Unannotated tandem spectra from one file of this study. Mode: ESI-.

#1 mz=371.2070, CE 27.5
59.012 57
71.012 100
73.028 32
83.013 15
85.028 48
89.023 28
99.008 12
101.023 80
113.023 42
119.034 10
159.029 9
161.045 47
209.154 9
371.207 39

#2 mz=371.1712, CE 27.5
59.013 100
71.013 82
72.992 7
80.964 6
85.028 16
89.023 96
95.013 6
101.023 35
113.023 26
119.034 29
147.117 46
161.045 5
179.056 9
371.171 8

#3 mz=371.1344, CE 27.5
58.005 3
59.013 73
71.013 39
72.992 4
85.028 7
89.023 54
95.013 3
101.023 30
113.023 16
119.034 27
131.034 2
161.045 3
179.055 4
371.134 100

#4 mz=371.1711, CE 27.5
59.013 15
71.012 19
73.028 5
85.028 7
89.023 7
97.065 3
99.044 12
101.023 9
113.023 7
165.128 6
193.122 3
209.118 55
210.121 4
371.171 100

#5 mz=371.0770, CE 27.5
59.012 1
121.028 100
122.032 4
179.034 9
371.077 12

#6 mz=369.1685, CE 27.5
59.012 80
71.012 32
79.956 56
80.964 28
85.028 37
96.959 50
112.936 100
123.080 37
218.914 23
286.754 24
304.363 23
325.072 28
325.237 45
341.066 25

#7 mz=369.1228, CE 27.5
59.012 39
69.033 3
79.956 3
166.910 3
174.991 5
183.138 9
210.899 3
211.133 49
212.138 4
265.076 5
267.091 7
309.102 69
310.105 5
369.123 100

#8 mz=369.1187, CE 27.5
59.013 100
71.013 8
85.028 3
89.023 6
101.023 3
113.023 5
119.034 3
137.096 2
147.044 79
148.048 4
161.046 1
161.060 2
189.055 2
315.015 1

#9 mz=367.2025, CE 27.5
59.013 6
70.091 2
105.070 5
121.028 2
149.060 100
150.063 4
165.054 1
192.958 3
204.139 3
208.931 2
217.004 1
311.140 1
329.172 2
367.202 25

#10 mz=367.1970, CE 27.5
59.013 100
71.012 13
73.028 4
83.013 2
85.028 7
88.039 4
89.023 2
101.023 12
113.023 5
125.023 3
159.029 2
161.045 18
169.014 3
307.176 25

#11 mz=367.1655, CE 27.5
59.012 19
111.080 11
164.941 4
192.957 13
197.118 40
208.931 7
211.133 4
217.002 6
219.098 4
233.115 4
269.079 12
291.196 6
309.207 26
367.165 100

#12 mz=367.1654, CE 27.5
59.012 7
111.080 5
119.085 5
137.096 8
169.123 4
171.102 30
192.958 3
197.118 25
233.115 5
243.063 9
269.079 8
291.196 5
309.207 17
367.165 100

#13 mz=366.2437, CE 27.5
59.012 2
70.018 2
91.054 1
102.034 1
104.049 1
120.044 1
121.028 1
132.044 2
146.060 4
148.076 52
149.080 2
162.055 1
233.190 1
366.243 100

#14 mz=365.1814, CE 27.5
59.013 17
71.013 12
73.028 4
83.013 3
85.028 5
89.023 5
101.023 11
113.023 4
157.123 7
203.128 21
205.014 3
277.035 3
321.025 3
365.181 100

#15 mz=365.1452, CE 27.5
59.012 12
71.012 12
72.992 4
75.007 16
85.028 15
87.007 6
89.023 4
95.013 4
99.007 8
113.023 19
115.075 100
116.079 3
249.061 14
365.145 54

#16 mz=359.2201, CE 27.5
59.012 23
277.217 100
278.221 8
359.220 14

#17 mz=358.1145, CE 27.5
59.013 2
108.081 100
109.084 4
120.081 3
152.071 92
153.074 3
166.086 18
194.081 10
196.061 62
197.064 3
238.072 9
298.093 5
344.126 4
358.114 8

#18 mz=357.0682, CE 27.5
58.995 53
74.990 41
79.956 75
80.964 97
87.998 8
96.959 6
112.936 44
138.952 100
161.096 11
207.102 8
225.114 5
229.090 21
257.085 19
357.069 7

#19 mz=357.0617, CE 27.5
121.028 100
121.101 1
122.032 4
141.128 1
165.018 1
180.058 2
181.065 7
200.142 1
225.055 7
313.072 8
357.062 29

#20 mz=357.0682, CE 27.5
58.995 49
74.990 33
79.956 60
80.964 53
96.959 10
112.936 38
136.016 19
138.952 100
151.039 19
229.090 15
257.085 8
327.087 12
342.110 23
357.068 13

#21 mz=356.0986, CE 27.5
59.012 2
106.065 100
107.068 3
113.023 2
118.065 3
150.055 81
151.059 3
164.071 13
192.066 10
194.045 14
236.056 2
296.077 2
300.999 6
356.099 6

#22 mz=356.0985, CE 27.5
59.012 4
71.012 2
106.065 100
107.068 3
108.081 6
150.055 52
151.059 2
164.071 10
192.066 8
194.045 27
236.056 4
296.077 3
300.999 4
356.098 8

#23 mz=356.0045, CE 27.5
185.024 5
204.006 5
216.005 5
229.014 6
257.008 6
259.996 8
271.996 7
287.991 7
299.990 10
300.999 100
302.002 6
312.015 7
315.986 29
356.004 25

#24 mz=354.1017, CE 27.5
84.044 14
138.031 4
160.016 3
161.023 29
162.022 60
175.039 7
176.047 5
177.055 26
179.016 3
195.012 11
209.027 35
210.034 11
225.059 100
226.062 5

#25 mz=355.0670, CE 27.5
57.033 13
59.013 7
71.012 5
85.028 100
119.049 5
121.028 19
129.018 10
134.036 5
147.029 12
173.045 5
181.050 14
191.019 26
193.049 8
209.030 25

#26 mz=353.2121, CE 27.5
96.959 1
163.112 93
164.115 5
177.091 72
178.095 4
353.212 100

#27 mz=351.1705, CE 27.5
59.012 6
74.961 1
121.101 8
134.969 1
171.102 19
192.957 1
229.049 3
231.211 1
275.202 19
276.204 2
293.213 16
294.216 1
315.194 1
351.170 100

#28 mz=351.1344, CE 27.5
59.012 5
71.013 11
177.091 5
192.115 8
192.958 6
220.146 59
221.154 100
222.158 7
236.105 84
237.109 5
275.165 6
293.176 21
333.124 7
351.134 59

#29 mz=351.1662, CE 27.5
59.013 100
60.016 1
71.013 2
85.028 1
101.023 2
113.023 1
129.091 99
130.094 3
161.023 1
161.045 2
261.004 2
291.144 2

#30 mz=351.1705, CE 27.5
59.013 5
71.056 2
95.049 8
128.877 2
195.139 8
223.134 5
225.017 2
246.123 2
275.202 3
278.113 13
293.212 47
294.217 5
314.077 6
351.171 100

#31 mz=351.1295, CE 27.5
59.012 11
71.013 12
72.992 4
75.007 15
85.028 14
87.007 6
95.013 5
99.008 8
101.060 100
113.023 21
117.018 3
249.061 16
333.118 3
351.129 67

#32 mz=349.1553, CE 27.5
59.012 2
75.008 1
89.973 1
150.105 1
163.111 1
165.128 24
166.131 1
244.108 2
247.206 11
273.186 4
291.197 63
292.200 6
313.179 3
349.155 100

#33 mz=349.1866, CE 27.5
59.013 40
71.012 20
72.992 2
85.028 5
89.023 15
101.023 14
113.023 7
119.034 7
141.127 32
169.123 6
183.139 3
187.133 61
188.137 3
349.186 100

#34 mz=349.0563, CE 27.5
55.018 7
69.033 100
71.013 2
72.992 2
79.018 2
95.013 2
97.028 18
99.008 22
119.049 8
141.019 8
163.039 4
185.008 36
203.020 3
349.058 2

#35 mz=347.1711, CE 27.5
59.012 31
71.013 46
73.028 23
83.012 12
85.028 28
99.007 8
101.023 51
113.023 19
161.045 11
209.027 35
252.046 43
267.070 68
268.072 7
347.171 100

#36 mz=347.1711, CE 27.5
55.018 7
57.033 5
59.012 29
71.012 61
73.028 22
83.013 15
85.028 36
89.023 5
99.008 10
101.023 53
113.023 22
161.045 13
303.181 6
347.171 100

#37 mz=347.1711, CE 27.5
59.012 31
71.013 46
73.028 23
83.012 12
85.028 28
99.007 8
101.023 51
113.023 19
161.045 11
209.027 35
252.046 43
267.070 68
268.072 7
347.171 100

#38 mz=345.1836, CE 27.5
59.012 74
123.044 49
132.981 16
140.029 13
186.955 38
202.986 15
209.190 36
248.960 61
253.180 33
271.191 59
290.971 100
291.196 22
309.207 41
311.163 18

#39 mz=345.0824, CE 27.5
55.018 2
59.013 2
71.049 10
83.013 2
95.049 3
97.028 16
123.044 1
139.003 2
139.039 100
140.043 4
163.039 2
182.993 1
183.029 2
345.082 7

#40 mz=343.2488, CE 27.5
59.012 8
69.033 2
83.049 2
99.080 9
121.028 1
121.101 2
125.096 2
171.102 19
193.123 15
211.133 4
225.149 21
243.160 8
293.213 2
343.249 100

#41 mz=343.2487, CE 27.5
59.013 4
99.080 1
121.101 1
125.096 1
127.112 2
137.096 1
139.112 44
140.115 2
171.102 54
172.105 2
183.138 1
211.133 4
307.227 1
343.249 100

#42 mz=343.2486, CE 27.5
58.005 2
59.013 3
99.080 16
127.075 2
129.091 13
181.122 11
183.138 2
193.122 3
211.133 11
213.149 22
275.201 1
293.212 2
311.223 4
343.249 100

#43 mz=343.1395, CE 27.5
59.013 100
71.013 3
89.023 5
101.023 2
113.023 2
119.034 1
270.989 1
298.984 1
299.989 1
301.000 3
326.980 1

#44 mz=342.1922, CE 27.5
59.012 7
71.012 18
88.039 100
89.023 2
96.992 2
115.003 20
132.029 10
181.159 2
226.181 10
227.165 29
298.202 12
299.206 2
324.182 2
342.192 95

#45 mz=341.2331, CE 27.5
59.012 4
69.033 9
119.085 13
125.096 4
127.112 6
135.080 5
137.096 51
171.102 100
172.105 4
201.113 40
273.186 6
291.197 9
309.207 24
341.233 35

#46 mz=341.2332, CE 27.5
59.012 2
69.033 24
71.012 1
84.020 2
119.086 4
125.096 1
127.112 2
135.081 2
137.096 26
171.102 65
172.105 2
305.213 1
309.208 1
341.233 100

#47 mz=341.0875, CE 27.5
59.012 4
71.013 3
89.023 4
101.023 2
113.023 2
119.034 2
134.036 3
135.044 89
136.047 3
161.023 3
179.034 100
180.037 4
341.086 11

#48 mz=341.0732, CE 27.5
79.956 5
80.964 5
83.049 1
96.959 3
112.936 100
163.112 1
209.118 18
210.121 1
323.062 1
341.073 38

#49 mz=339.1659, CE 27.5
59.013 100
71.012 6
72.992 1
101.023 2
115.003 2
121.029 1
133.014 4
149.023 5
161.045 1
164.047 4
223.060 5
279.146 3

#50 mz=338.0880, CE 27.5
71.013 22
114.019 41
115.003 47
121.028 10
132.029 21
149.023 68
164.047 80
177.019 9
179.070 67
222.076 31
223.061 52
276.088 17
294.098 11
338.088 100

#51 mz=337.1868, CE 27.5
59.012 100
71.013 2
85.028 1
101.024 2
113.023 1
161.045 1
277.165 6

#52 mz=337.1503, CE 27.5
58.005 4
59.013 89
71.013 57
72.992 6
85.028 20
89.023 50
95.013 4
101.023 37
113.023 16
119.034 27
133.013 5
191.019 4
191.055 43
337.150 100

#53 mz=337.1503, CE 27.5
57.033 4
59.012 80
71.013 50
72.992 6
83.013 5
85.028 25
89.023 53
101.023 34
113.023 19
119.034 24
119.049 9
145.029 9
163.039 10
337.150 100

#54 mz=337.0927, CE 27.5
85.028 2
88.039 2
93.033 3
111.044 2
119.049 52
120.053 2
132.029 5
155.034 2
163.039 100
164.042 4
173.045 4
191.055 14
337.092 3

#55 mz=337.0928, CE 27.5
85.028 5
88.039 4
93.033 5
111.044 4
115.003 3
119.049 61
132.029 15
149.023 2
155.034 3
163.039 100
164.044 5
173.045 5
191.055 40
337.093 5

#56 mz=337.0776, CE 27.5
59.012 16
70.960 6
71.012 12
85.028 16
87.007 6
99.008 8
113.023 11
113.994 30
115.002 12
127.002 7
174.017 21
175.024 11
277.056 22
337.078 100

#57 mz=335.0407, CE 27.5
111.008 2
124.015 2
136.987 1
139.003 2
140.010 3
168.005 5
183.029 100
184.032 4

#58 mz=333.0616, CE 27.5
77.038 2
83.012 2
93.033 3
95.013 2
97.028 12
109.028 3
121.028 12
137.023 39
138.027 1
165.018 100
166.022 4
197.045 35
301.035 5
333.061 2

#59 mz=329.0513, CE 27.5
59.012 34
71.013 62
72.992 49
93.033 27
107.049 14
109.028 19
115.003 76
121.028 14
123.044 41
133.013 100
135.044 27
151.039 47
179.034 21
290.006 15

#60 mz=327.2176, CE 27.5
57.033 4
84.020 6
85.028 7
99.080 4
125.096 7
137.096 8
155.107 4
171.102 42
183.102 5
185.118 12
197.118 10
201.112 12
291.196 6
327.217 100
